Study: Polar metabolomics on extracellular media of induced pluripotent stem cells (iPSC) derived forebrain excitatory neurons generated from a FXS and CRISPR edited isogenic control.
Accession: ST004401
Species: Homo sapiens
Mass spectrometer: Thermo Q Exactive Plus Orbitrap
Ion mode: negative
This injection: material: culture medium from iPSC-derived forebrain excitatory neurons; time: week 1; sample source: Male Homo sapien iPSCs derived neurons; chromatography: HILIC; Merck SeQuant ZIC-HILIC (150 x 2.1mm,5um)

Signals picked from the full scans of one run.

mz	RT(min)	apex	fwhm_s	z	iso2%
346.056	8.26	5.4e4	9	-	-
170.081	8.26	4.1e4	40	-	-
180.066	8.26	3.2e4	19	-	-
367.047	8.26	5.5e4	40	-	-
195.050	8.28	1.2e5	30	-	-
134.071	8.28	7.6e4	9	-	-
146.054	8.28	7.1e4	7	-	-
361.008	8.28	5.6e4	20	1	-
117.020	8.28	5.3e4	6	-	-
108.044	8.28	5.2e4	96	-	-
182.046	8.28	5.1e4	7	-	-
344.095	8.28	5.1e4	20	-	-
217.072	8.28	4.7e4	6	-	-
111.008	8.28	4.1e4	17	-	-
141.066	8.28	3.7e4	10	-	-
215.068	8.28	3.1e4	10	-	-
118.004	8.28	3.1e4	6	-	-
201.089	8.28	3.0e4	6	-	-
154.051	8.28	3.0e4	7	-	-
131.045	8.31	1.4e5	4	-	-
83.012	8.31	6.5e4	35	-	-
105.018	8.31	3.6e4	10	-	-
212.057	8.31	3.4e4	6	-	-
230.039	8.33	1.9e5	14	-	-
72.992	8.33	1.5e5	17	-	-
99.007	8.33	6.6e4	35	-	-
239.064	8.33	6.0e4	12	-	-
97.028	8.33	4.9e4	17	-	-
79.956	8.33	4.2e4	16	-	-
227.064	8.33	3.7e4	8	-	-
132.029	8.33	3.6e4	9	-	-
357.077	8.33	3.5e4	16	-	-
243.030	8.33	3.0e4	11	-	-
165.018	8.36	1.6e5	25	-	-
381.085	8.36	1.6e5	9	1	-
146.058	8.36	1.4e5	13	-	-
163.024	8.36	1.1e5	13	-	-
157.013	8.36	7.2e4	13	-	-
84.044	8.36	4.5e4	22	-	-
301.059	8.36	4.5e4	14	-	-
